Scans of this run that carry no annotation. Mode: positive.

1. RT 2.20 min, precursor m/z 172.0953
172.0963: I = 10000
161.0609: I = 623
149.9987: I = 793
148.0193: I = 538
143.9974: I = 1274
127.0882: I = 680
126.0903: I = 5127
95.0465: I = 822
84.9604: I = 1332

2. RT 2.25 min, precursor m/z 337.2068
335.1686: I = 5190
308.9411: I = 1137
303.1424: I = 1953
276.1292: I = 1078
239.0798: I = 1050
233.0665: I = 1342
207.0339: I = 991
180.0994: I = 10000
174.1258: I = 1137
145.0675: I = 962

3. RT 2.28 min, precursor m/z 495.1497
495.1474: I = 10000
493.2219: I = 1847
493.1736: I = 892
492.1777: I = 1425
453.5323: I = 595
375.1948: I = 1143
317.1365: I = 532
243.0617: I = 563
213.1207: I = 595
180.0986: I = 735

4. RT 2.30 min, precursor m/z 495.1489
495.1473: I = 10000
493.2234: I = 1447
493.1817: I = 964
480.2790: I = 732
415.1727: I = 804
375.1994: I = 1196
303.1384: I = 839
265.1095: I = 643
129.1387: I = 679
98.0599: I = 786

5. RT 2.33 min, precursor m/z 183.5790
181.0413: I = 850
163.0272: I = 1009
161.0637: I = 10000
159.9661: I = 835
148.0569: I = 1469
145.0157: I = 2363
139.0505: I = 1989
126.0416: I = 1917
124.9873: I = 865
97.9699: I = 1527

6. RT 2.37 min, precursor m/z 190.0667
190.0664: I = 10000
166.0291: I = 472
161.0619: I = 3062
149.9530: I = 472
148.0558: I = 621
140.0488: I = 483
139.0526: I = 2025
134.0378: I = 460
126.0446: I = 771
117.0381: I = 690

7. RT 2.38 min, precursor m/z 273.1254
239.1609: I = 7674
237.0912: I = 6977
225.1545: I = 6977
209.0407: I = 8834
182.1247: I = 6046
156.0911: I = 6509
126.0546: I = 9766
116.1041: I = 6509
113.9697: I = 10000
87.0401: I = 6280

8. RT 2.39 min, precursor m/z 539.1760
539.1779: I = 10000
537.2408: I = 903
537.1709: I = 1226
477.1172: I = 661
419.2245: I = 1064
402.9645: I = 839
400.3433: I = 710
331.2727: I = 629
319.8592: I = 613
298.1328: I = 693

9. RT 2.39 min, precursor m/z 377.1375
377.1396: I = 10000
359.1400: I = 324
348.1511: I = 306
320.1406: I = 306
319.1366: I = 2062
261.1302: I = 855
257.1240: I = 369
219.0592: I = 315
136.0398: I = 414
120.0203: I = 360

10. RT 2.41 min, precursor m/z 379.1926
379.1965: I = 10000
377.1912: I = 2018
377.1406: I = 8784
347.1879: I = 1157
320.1391: I = 1572
319.1373: I = 1750
300.9847: I = 1246
268.0692: I = 1632
214.1046: I = 1127
103.0370: I = 1068

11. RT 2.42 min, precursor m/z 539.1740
539.1726: I = 10000
534.8063: I = 450
486.2275: I = 438
460.6611: I = 538
419.2226: I = 1039
406.2104: I = 463
301.0068: I = 463
288.1862: I = 500
186.0884: I = 563
87.0421: I = 488

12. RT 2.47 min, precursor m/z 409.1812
409.1845: I = 10000
407.1891: I = 9473
365.1372: I = 230
361.0190: I = 276
349.1794: I = 573
333.1372: I = 224
305.1584: I = 316
277.0910: I = 507
205.0865: I = 573
145.0193: I = 336

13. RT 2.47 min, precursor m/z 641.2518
373.2293: I = 525
372.2280: I = 1593
371.2265: I = 10000
273.0296: I = 370
271.0306: I = 1147
177.1088: I = 1545
156.0099: I = 1353
133.0836: I = 2301
90.0613: I = 370
89.0596: I = 1584

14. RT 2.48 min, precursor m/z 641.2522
373.2315: I = 540
372.2310: I = 2505
371.2265: I = 10000
271.0311: I = 1714
265.1602: I = 237
221.1340: I = 297
177.1120: I = 977
156.0119: I = 1317
133.0841: I = 2317
89.0592: I = 2028

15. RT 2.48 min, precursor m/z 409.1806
409.1855: I = 1522
407.1877: I = 10000
350.1856: I = 327
349.1817: I = 1233

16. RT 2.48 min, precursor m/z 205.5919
189.0424: I = 2310
187.0289: I = 968
183.0778: I = 10000
173.9743: I = 856
163.0253: I = 3669
161.0662: I = 6052
156.0105: I = 820
148.0563: I = 2998
145.0130: I = 2105
139.0504: I = 1136

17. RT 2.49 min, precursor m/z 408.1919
408.1919: I = 10000
350.1858: I = 820
349.1820: I = 5348

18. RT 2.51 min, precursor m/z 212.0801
212.0812: I = 10000
183.0743: I = 849
170.0428: I = 586
161.0643: I = 3748
152.0580: I = 586
139.0508: I = 893
129.9331: I = 629
126.0454: I = 556
113.0325: I = 571
84.9557: I = 586

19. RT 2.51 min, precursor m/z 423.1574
423.1584: I = 4258
421.1670: I = 10000
365.1476: I = 327
364.1658: I = 602
363.1627: I = 1316
315.1273: I = 250
306.1588: I = 417
206.0677: I = 262
189.0434: I = 339
177.0371: I = 316

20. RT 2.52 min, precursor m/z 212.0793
212.0789: I = 10000
202.0972: I = 1036
187.0277: I = 634
183.1208: I = 676
183.0768: I = 2854
178.0745: I = 656
161.0692: I = 1586
148.0559: I = 676
125.9846: I = 1670
83.0463: I = 634

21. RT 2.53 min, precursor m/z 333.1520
333.1550: I = 10000
331.1223: I = 937
318.1631: I = 797
254.9990: I = 773
254.0445: I = 1124
231.0820: I = 960
187.1134: I = 820
187.0689: I = 797
180.0506: I = 867
156.0755: I = 843

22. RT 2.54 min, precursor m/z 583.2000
583.2042: I = 10000
580.2076: I = 815
464.2563: I = 1175
444.1560: I = 959
412.1858: I = 911
343.0758: I = 1583
311.1534: I = 1007
297.1428: I = 1367
153.0232: I = 792
117.0727: I = 935

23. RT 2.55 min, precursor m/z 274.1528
274.1544: I = 10000
258.0598: I = 830
247.0897: I = 596
201.0515: I = 668
166.0794: I = 848
158.0085: I = 993
135.0443: I = 560
131.0673: I = 1083
130.0604: I = 2329
100.0747: I = 848

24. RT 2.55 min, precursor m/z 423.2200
423.2220: I = 5435
421.1655: I = 10000
368.0267: I = 771
363.1646: I = 2217
298.9941: I = 575
295.1180: I = 542
293.1476: I = 591
285.9993: I = 526
279.1111: I = 624
166.0954: I = 575

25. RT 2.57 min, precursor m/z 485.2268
482.2459: I = 1272
424.2305: I = 1584
423.2289: I = 10000
363.2077: I = 1719
350.2016: I = 1272
295.1581: I = 2209
226.1199: I = 1227
182.1221: I = 1428
181.1069: I = 1295
180.1008: I = 1808

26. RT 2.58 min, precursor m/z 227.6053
207.0531: I = 3916
205.0898: I = 10000
189.0408: I = 1256
183.0762: I = 4917
174.0707: I = 675
163.0243: I = 3197
161.0640: I = 6743
152.0677: I = 612
145.0169: I = 2944
139.0506: I = 2585

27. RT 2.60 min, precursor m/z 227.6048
207.0537: I = 4284
206.0930: I = 1050
205.0901: I = 10000
189.0419: I = 3688
183.0771: I = 5489
181.0399: I = 1305
163.0280: I = 4725
161.0649: I = 6896
145.0169: I = 3973
139.0512: I = 1844

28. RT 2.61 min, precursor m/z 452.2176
452.2177: I = 10000
394.2129: I = 1045
393.2090: I = 5757

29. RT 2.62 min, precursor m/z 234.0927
234.0935: I = 10000
205.0952: I = 2620
183.0777: I = 4282
177.0486: I = 1164
168.0527: I = 1081
161.0611: I = 5801
159.0467: I = 1081
155.0448: I = 1248
146.0397: I = 1227
126.0441: I = 2537

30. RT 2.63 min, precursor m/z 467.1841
467.1868: I = 9121
465.1933: I = 10000
407.1899: I = 945
383.0887: I = 369
287.7321: I = 359
287.1439: I = 425
280.1112: I = 378
277.0814: I = 567
251.0772: I = 662
234.0764: I = 444

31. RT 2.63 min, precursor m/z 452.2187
452.2173: I = 10000
394.2119: I = 534
393.2089: I = 5339

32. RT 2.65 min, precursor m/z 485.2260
485.2283: I = 3245
467.2174: I = 4856
424.2309: I = 3557
423.2270: I = 10000
363.2030: I = 1567
350.1970: I = 1069
295.1554: I = 2783
224.1082: I = 1050
181.1098: I = 1355
180.1029: I = 2683

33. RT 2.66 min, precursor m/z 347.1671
347.1639: I = 10000
345.1501: I = 3162
330.1503: I = 899
320.2039: I = 1117
314.1313: I = 1199
307.1988: I = 927
282.0233: I = 1172
252.0175: I = 1226
156.9978: I = 899
139.0781: I = 1144

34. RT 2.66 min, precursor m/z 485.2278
485.2285: I = 2974
483.2685: I = 3279
482.2637: I = 7109
467.2165: I = 3401
424.2282: I = 2275
423.2270: I = 10000
408.2038: I = 1069
295.1544: I = 1048
294.1472: I = 980
180.1008: I = 2249

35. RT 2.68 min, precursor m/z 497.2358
497.2359: I = 10000
495.2415: I = 5444
495.1672: I = 160
493.4290: I = 131
451.2130: I = 233
289.0447: I = 131
285.1055: I = 153
261.1405: I = 164
259.1125: I = 127
148.1299: I = 131

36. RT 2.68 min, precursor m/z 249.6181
233.0691: I = 3372
227.1036: I = 10000
207.0555: I = 5782
205.0900: I = 4100
196.0861: I = 1927
189.0435: I = 6900
183.0772: I = 3910
163.0257: I = 2329
161.0641: I = 4279
145.0173: I = 4044

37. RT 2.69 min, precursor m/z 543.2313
541.2853: I = 1306
498.2343: I = 1949
497.2253: I = 10000
453.1992: I = 1517
277.0967: I = 1462
251.0809: I = 1661
249.1171: I = 897
233.0661: I = 2015
207.0560: I = 1384
145.0157: I = 1484

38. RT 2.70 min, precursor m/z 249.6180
233.0689: I = 5103
227.1045: I = 10000
207.0534: I = 3381
205.0897: I = 3597
196.0839: I = 1456
189.0424: I = 4541
183.0762: I = 2460
161.0648: I = 2643
145.0156: I = 3025
139.0504: I = 1768

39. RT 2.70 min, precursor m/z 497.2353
497.2367: I = 4722
495.2412: I = 10000
438.2350: I = 352
437.2359: I = 1211

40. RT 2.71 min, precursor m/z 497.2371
497.2388: I = 1018
495.2410: I = 10000
438.2413: I = 318
437.2358: I = 1254

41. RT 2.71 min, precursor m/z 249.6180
233.0686: I = 2301
227.1034: I = 10000
207.0523: I = 3375
205.0907: I = 2777
196.0850: I = 2058
189.0429: I = 2224
183.0783: I = 1715
163.0289: I = 1339
161.0617: I = 2777
139.0522: I = 1206

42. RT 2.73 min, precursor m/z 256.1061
256.1071: I = 10000
234.0057: I = 856
221.0619: I = 1028
205.0887: I = 1157
204.0719: I = 1735
196.0833: I = 1178
183.0767: I = 1113
174.0737: I = 964
152.0606: I = 878
139.0526: I = 1499

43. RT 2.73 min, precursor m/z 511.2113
511.2082: I = 6235
509.2206: I = 10000
452.2300: I = 494
451.2151: I = 1017
393.2102: I = 561
361.1774: I = 475
277.0990: I = 418
262.0992: I = 456
256.1174: I = 428
189.0441: I = 447

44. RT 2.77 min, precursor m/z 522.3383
522.3373: I = 499
520.3322: I = 9209
505.3109: I = 542
504.3087: I = 2209
503.3055: I = 10000
459.2788: I = 359
221.1364: I = 538
177.1107: I = 1893
133.0849: I = 4998
89.0588: I = 4202

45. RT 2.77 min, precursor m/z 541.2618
541.2631: I = 10000
539.2666: I = 3713
539.2018: I = 159
539.0944: I = 152
537.3160: I = 156
492.6734: I = 146
432.6660: I = 122
319.1385: I = 132
233.1586: I = 122
189.0418: I = 163

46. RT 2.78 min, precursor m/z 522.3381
522.3361: I = 522
520.3328: I = 9634
505.3099: I = 541
504.3090: I = 2240
503.3058: I = 10000
265.1629: I = 433
221.1368: I = 626
177.1112: I = 2069
133.0848: I = 5210
89.0588: I = 4666

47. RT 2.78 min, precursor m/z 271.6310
251.0800: I = 4649
249.1169: I = 10000
233.0684: I = 7135
227.1028: I = 4892
207.0527: I = 5111
205.0915: I = 2309
189.0430: I = 6514
183.0767: I = 2762
163.0265: I = 2658
161.0637: I = 3951

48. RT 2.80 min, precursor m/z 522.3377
522.3390: I = 617
520.3320: I = 9131
505.3129: I = 496
504.3084: I = 2236
503.3059: I = 10000
221.1359: I = 770
177.1108: I = 2008
133.0847: I = 4639
89.0588: I = 5010
87.0428: I = 463

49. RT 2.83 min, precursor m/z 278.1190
278.1214: I = 10000
265.0681: I = 893
227.1044: I = 3503
205.0882: I = 2478
204.0703: I = 1250
160.0725: I = 1541
147.0385: I = 1652
146.0414: I = 3416
139.0506: I = 1116
89.0585: I = 1339

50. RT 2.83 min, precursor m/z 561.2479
561.2490: I = 10000
547.3192: I = 652
533.1780: I = 466
508.1846: I = 466
503.2978: I = 732
498.0515: I = 466
259.1709: I = 453
217.9593: I = 493
213.0245: I = 453
129.0990: I = 439

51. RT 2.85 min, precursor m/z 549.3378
549.3357: I = 602
547.3329: I = 10000
309.1877: I = 600
265.1640: I = 985
221.1373: I = 1813
177.1114: I = 5078
134.0891: I = 643
133.0849: I = 9062
89.0588: I = 7505
87.0424: I = 754

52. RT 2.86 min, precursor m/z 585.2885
585.2884: I = 10000
583.2955: I = 3623
583.1140: I = 114
583.0638: I = 139
481.2612: I = 172
454.4759: I = 114
334.6637: I = 114
321.1316: I = 123
294.0429: I = 136
177.1104: I = 195

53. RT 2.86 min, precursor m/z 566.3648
566.3670: I = 576
564.3595: I = 10000
549.3389: I = 351
548.3372: I = 1595
547.3329: I = 6367
265.1624: I = 252
221.1373: I = 462
177.1111: I = 1148
133.0848: I = 2488
89.0588: I = 2366

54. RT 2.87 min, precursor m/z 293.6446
277.0951: I = 3749
271.1299: I = 10000
251.0789: I = 4545
249.1151: I = 3240
233.0674: I = 4711
207.0531: I = 4307
205.0883: I = 1903
196.0872: I = 2420
189.0419: I = 2429
183.0760: I = 1822

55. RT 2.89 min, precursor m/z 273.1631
255.1698: I = 2354
252.0672: I = 2648
178.0948: I = 2281
160.0655: I = 3678
155.0957: I = 5075
133.0879: I = 10000
105.0177: I = 2427
102.9479: I = 2500
102.0659: I = 7063
89.0575: I = 5588

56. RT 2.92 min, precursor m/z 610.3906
610.3885: I = 641
608.3859: I = 10000
593.3609: I = 266
592.3622: I = 1157
591.3586: I = 4365
221.1367: I = 243
177.1108: I = 1133
133.0845: I = 2913
89.0587: I = 2954
87.0430: I = 216

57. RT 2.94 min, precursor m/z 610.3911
610.3903: I = 699
608.3857: I = 10000
593.3638: I = 343
592.3611: I = 1378
591.3590: I = 4202
221.1367: I = 383
177.1113: I = 1214
133.0850: I = 3416
89.0587: I = 3037
87.0434: I = 275

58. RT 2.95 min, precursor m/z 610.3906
610.3889: I = 724
608.3849: I = 10000
593.3628: I = 273
592.3611: I = 1272
591.3574: I = 4529
221.1363: I = 271
177.1107: I = 1187
133.0849: I = 2720
89.0586: I = 2954
87.0428: I = 285

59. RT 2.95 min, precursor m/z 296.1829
265.1599: I = 687
221.1365: I = 836
177.1134: I = 1981
155.0968: I = 1088
134.0875: I = 687
133.0844: I = 6426
124.0812: I = 2073
102.0661: I = 1455
89.0587: I = 10000
80.0538: I = 1638

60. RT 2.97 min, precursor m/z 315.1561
315.1563: I = 10000
293.1439: I = 833
277.0938: I = 712
251.0818: I = 775
233.0690: I = 1497
207.0547: I = 594
189.0421: I = 446
166.0851: I = 463
145.0169: I = 574
89.0585: I = 587

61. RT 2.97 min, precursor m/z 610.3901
610.3938: I = 666
608.3859: I = 10000
592.3621: I = 1088
591.3578: I = 4526
221.1403: I = 330
177.1107: I = 1288
133.0849: I = 3337
90.0629: I = 276
89.0588: I = 3467
87.0437: I = 306

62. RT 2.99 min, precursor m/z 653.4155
653.4164: I = 10000
637.3914: I = 869
636.3886: I = 2873
635.3839: I = 9291
221.1378: I = 1099
177.1111: I = 2933
175.0955: I = 400
133.0849: I = 5873
89.0584: I = 6216
87.0438: I = 514

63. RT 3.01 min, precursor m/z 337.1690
337.1689: I = 10000
315.1548: I = 724
277.0945: I = 735
233.0691: I = 724
232.1294: I = 411
207.0534: I = 425
166.0876: I = 550
144.0770: I = 628
133.0855: I = 452
89.0588: I = 1047

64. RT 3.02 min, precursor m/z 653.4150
653.4146: I = 10000
637.3910: I = 713
636.3900: I = 2893
635.3840: I = 9035
221.1376: I = 644
177.1111: I = 2314
134.0888: I = 395
133.0846: I = 5767
89.0588: I = 5231
87.0430: I = 450

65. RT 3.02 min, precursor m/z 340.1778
340.1781: I = 10000
338.1693: I = 525
337.6684: I = 125
330.1928: I = 71
316.1614: I = 164
280.0893: I = 73
177.1087: I = 88
144.0750: I = 208
133.0856: I = 273
89.0585: I = 250

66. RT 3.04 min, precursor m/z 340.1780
340.1774: I = 10000
338.1758: I = 525
302.0601: I = 192
281.0860: I = 256
210.1171: I = 247
209.0538: I = 224
166.0848: I = 260
164.0699: I = 192
144.0754: I = 402
133.0843: I = 283

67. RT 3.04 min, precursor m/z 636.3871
636.3906: I = 4949
309.1879: I = 1335
265.1627: I = 1842
221.1339: I = 1935
177.1100: I = 5963
133.0843: I = 10000
131.0698: I = 1621
90.0627: I = 956
89.0584: I = 9633
87.0437: I = 1679

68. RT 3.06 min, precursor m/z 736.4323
736.4346: I = 10000
719.4005: I = 2695
710.1514: I = 1152
495.8064: I = 1021
393.2227: I = 1047
155.0682: I = 2644
154.9475: I = 1125
133.0858: I = 3142
107.0756: I = 1571
89.0576: I = 1832

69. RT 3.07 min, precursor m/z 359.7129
351.2007: I = 3147
337.1735: I = 3261
277.0939: I = 2098
233.0699: I = 2715
188.1028: I = 4759
177.1125: I = 2812
166.0895: I = 3693
144.0751: I = 5024
133.0850: I = 6309
89.0591: I = 10000

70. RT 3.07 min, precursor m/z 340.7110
221.1362: I = 1125
199.1240: I = 960
177.1101: I = 3472
155.0970: I = 3047
146.0933: I = 1453
133.0844: I = 8193
124.0805: I = 2539
102.0670: I = 1635
89.0590: I = 10000
80.0542: I = 2037

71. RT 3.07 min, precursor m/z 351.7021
232.1273: I = 795
221.1383: I = 1674
210.1155: I = 1903
188.1017: I = 4067
177.1116: I = 2384
166.0899: I = 3772
144.0758: I = 5112
133.0847: I = 6094
90.0614: I = 1030
89.0584: I = 10000

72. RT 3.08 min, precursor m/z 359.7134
351.7052: I = 1381
351.1975: I = 2210
337.1674: I = 2987
210.1144: I = 3235
188.1031: I = 3744
177.1086: I = 2566
166.0887: I = 4915
144.0768: I = 4538
133.0847: I = 4843
89.0586: I = 10000

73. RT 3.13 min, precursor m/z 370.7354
369.1798: I = 1774
362.2185: I = 1172
221.1367: I = 2083
199.1252: I = 1547
177.1109: I = 3418
155.0973: I = 2240
144.0757: I = 1196
133.0844: I = 8096
124.0799: I = 1616
89.0584: I = 10000

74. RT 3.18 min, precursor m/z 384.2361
221.1363: I = 1121
199.1230: I = 1458
177.1113: I = 5537
155.0972: I = 2205
133.0851: I = 7280
124.0804: I = 1382
102.0667: I = 2003
89.0584: I = 10000
87.0426: I = 1009
80.0535: I = 1373

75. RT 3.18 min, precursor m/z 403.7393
395.7257: I = 2259
395.2286: I = 4977
232.1297: I = 2051
210.1142: I = 1997
188.1027: I = 3242
177.1115: I = 4933
166.0890: I = 4501
144.0774: I = 3448
133.0844: I = 7895
89.0589: I = 10000

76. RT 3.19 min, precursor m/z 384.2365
221.1380: I = 1076
199.1243: I = 1223
177.1102: I = 5435
155.0974: I = 2561
146.0941: I = 848
133.0842: I = 10000
124.0800: I = 2167
102.0663: I = 1422
89.0585: I = 8818
80.0537: I = 1071

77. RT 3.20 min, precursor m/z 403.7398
395.2281: I = 4869
384.2365: I = 1920
232.1273: I = 2013
210.1134: I = 2198
188.1023: I = 4090
177.1102: I = 3369
166.0885: I = 2320
144.0753: I = 3384
133.0847: I = 9045
89.0589: I = 10000

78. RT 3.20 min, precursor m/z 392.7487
243.1507: I = 904
221.1345: I = 2321
199.1252: I = 1404
177.1117: I = 4165
175.0961: I = 940
166.0900: I = 892
155.0972: I = 1344
133.0845: I = 8638
124.0792: I = 1029
89.0586: I = 10000

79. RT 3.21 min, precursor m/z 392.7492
384.2317: I = 2372
188.1025: I = 2192
177.1112: I = 6040
155.0968: I = 2834
144.0786: I = 2372
133.0847: I = 9834
124.0826: I = 2886
102.0682: I = 2808
89.0583: I = 10000
80.0542: I = 2384

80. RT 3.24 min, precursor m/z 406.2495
221.1367: I = 1929
199.1276: I = 1820
177.1105: I = 5146
155.0982: I = 2810
146.0937: I = 882
133.0851: I = 10000
124.0810: I = 1826
102.0667: I = 1714
89.0589: I = 8618
80.0543: I = 1333

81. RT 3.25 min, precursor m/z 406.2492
221.1384: I = 1720
199.1236: I = 1442
177.1110: I = 5557
155.0987: I = 3840
146.0911: I = 790
133.0857: I = 10000
124.0809: I = 1825
102.0666: I = 2185
89.0582: I = 6865
80.0535: I = 1213

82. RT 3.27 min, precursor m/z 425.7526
417.7378: I = 2901
417.2381: I = 6460
254.1404: I = 2871
210.1142: I = 3559
188.1026: I = 3832
177.1108: I = 6533
166.0880: I = 4457
144.0765: I = 4375
133.0845: I = 9133
89.0585: I = 10000

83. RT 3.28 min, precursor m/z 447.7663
439.7532: I = 3413
439.2549: I = 5828
428.2629: I = 2483
232.1290: I = 2565
210.1146: I = 4653
188.1030: I = 5732
177.1123: I = 7483
166.0886: I = 4030
133.0847: I = 8934
89.0589: I = 10000

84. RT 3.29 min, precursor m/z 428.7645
221.1380: I = 1902
199.1243: I = 1069
177.1119: I = 5464
155.0981: I = 1636
146.0932: I = 1139
133.0843: I = 10000
124.0795: I = 1300
102.0673: I = 2052
89.0590: I = 6973
80.0542: I = 1705

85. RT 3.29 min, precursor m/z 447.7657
439.7542: I = 3841
439.2549: I = 7118
232.1302: I = 4376
221.1390: I = 3556
210.1165: I = 4339
188.1021: I = 3849
177.1134: I = 5785
166.0885: I = 5468
133.0850: I = 9661
89.0582: I = 10000

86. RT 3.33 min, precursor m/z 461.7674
265.1630: I = 2072
232.1264: I = 2295
221.1366: I = 1975
210.1155: I = 1959
188.1021: I = 4194
177.1111: I = 6675
166.0887: I = 3025
144.0766: I = 2467
133.0841: I = 10000
89.0589: I = 9097

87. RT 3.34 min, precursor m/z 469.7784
461.7698: I = 3633
461.2656: I = 8288
254.1420: I = 3300
232.1302: I = 4055
221.1366: I = 3384
210.1167: I = 4182
188.1022: I = 3692
177.1105: I = 5462
133.0844: I = 10000
89.0587: I = 9924

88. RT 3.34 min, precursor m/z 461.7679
265.1624: I = 982
232.1278: I = 1418
221.1365: I = 1409
210.1161: I = 1836
188.1027: I = 2028
177.1113: I = 3828
166.0872: I = 4072
144.0751: I = 2128
133.0842: I = 6284
89.0589: I = 10000

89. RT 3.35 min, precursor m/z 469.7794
461.7720: I = 2009
461.2664: I = 5190
232.1268: I = 3188
221.1358: I = 2925
210.1167: I = 1665
188.1012: I = 2722
177.1110: I = 5923
166.0883: I = 5879
133.0837: I = 10000
89.0588: I = 8828

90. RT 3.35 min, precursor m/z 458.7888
221.1385: I = 2386
199.1264: I = 2607
177.1124: I = 4785
175.0956: I = 1830
166.0900: I = 2051
155.0962: I = 2881
133.0846: I = 9907
131.0686: I = 1188
89.0578: I = 10000
87.0424: I = 1209

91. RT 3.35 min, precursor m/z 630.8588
623.3412: I = 2581
622.8543: I = 3882
622.3527: I = 10000
619.8716: I = 3110
611.3628: I = 2542
349.1926: I = 1931
305.1564: I = 2338
133.0850: I = 5571
89.0582: I = 3882
87.0424: I = 1727

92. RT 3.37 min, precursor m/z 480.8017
479.2476: I = 5034
243.1536: I = 1766
221.1378: I = 2473
199.1246: I = 1643
188.1025: I = 1608
177.1102: I = 4089
166.0912: I = 2112
144.0737: I = 1670
133.0843: I = 8032
89.0587: I = 10000

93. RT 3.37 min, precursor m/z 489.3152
487.2620: I = 3162
483.2794: I = 3735
243.1513: I = 1616
232.1290: I = 2228
221.1386: I = 3892
210.1161: I = 1785
188.1011: I = 1917
177.1100: I = 3066
133.0842: I = 8706
89.0581: I = 10000

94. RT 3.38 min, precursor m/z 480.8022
479.2498: I = 3418
243.1534: I = 2203
232.1299: I = 1951
221.1379: I = 3140
199.1252: I = 2133
188.1017: I = 2098
177.1117: I = 6274
166.0894: I = 2781
133.0850: I = 10000
89.0593: I = 9980

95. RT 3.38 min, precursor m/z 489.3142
487.2644: I = 2808
483.2776: I = 7422
481.3068: I = 3860
221.1393: I = 3086
210.1164: I = 3743
188.1035: I = 3103
177.1106: I = 8457
166.0884: I = 3398
133.0850: I = 10000
89.0580: I = 6665

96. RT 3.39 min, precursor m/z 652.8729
645.3571: I = 3813
644.8697: I = 9148
644.3646: I = 10000
642.3853: I = 3685
641.8822: I = 4329
633.3755: I = 3401
437.2311: I = 4021
305.1547: I = 2964
133.0831: I = 7600
89.0586: I = 6956

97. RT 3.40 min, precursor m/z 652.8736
644.8690: I = 8249
644.3632: I = 9747
642.3908: I = 3766
641.8812: I = 2305
393.2090: I = 2897
195.1197: I = 2453
177.1134: I = 2368
133.0846: I = 10000
89.0574: I = 5032
87.0432: I = 2326

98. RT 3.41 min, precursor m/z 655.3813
653.3550: I = 3431
652.8542: I = 4558
652.3468: I = 7428
644.8683: I = 3676
644.3608: I = 5072
437.2396: I = 2353
393.2157: I = 2916
177.1101: I = 2059
133.0853: I = 10000
89.0582: I = 8653

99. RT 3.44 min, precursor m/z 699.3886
699.3830: I = 10000
697.3821: I = 3081
696.8893: I = 3574
696.3668: I = 4319
688.8834: I = 3162
688.3905: I = 4434
437.2324: I = 993
177.1107: I = 936
133.0850: I = 2467
89.0583: I = 2018

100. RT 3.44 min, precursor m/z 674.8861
666.8797: I = 4817
666.3751: I = 6484
664.3970: I = 2051
663.8890: I = 2087
437.2297: I = 1904
349.1820: I = 1886
195.1210: I = 2216
177.1115: I = 4011
133.0850: I = 10000
89.0591: I = 8169

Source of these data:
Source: Homo sapiens
Mass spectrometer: maXis impact HD
Run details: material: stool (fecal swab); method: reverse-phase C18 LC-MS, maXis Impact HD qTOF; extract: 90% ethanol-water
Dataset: American Gut Phase 1 - Metabolomics
Accession: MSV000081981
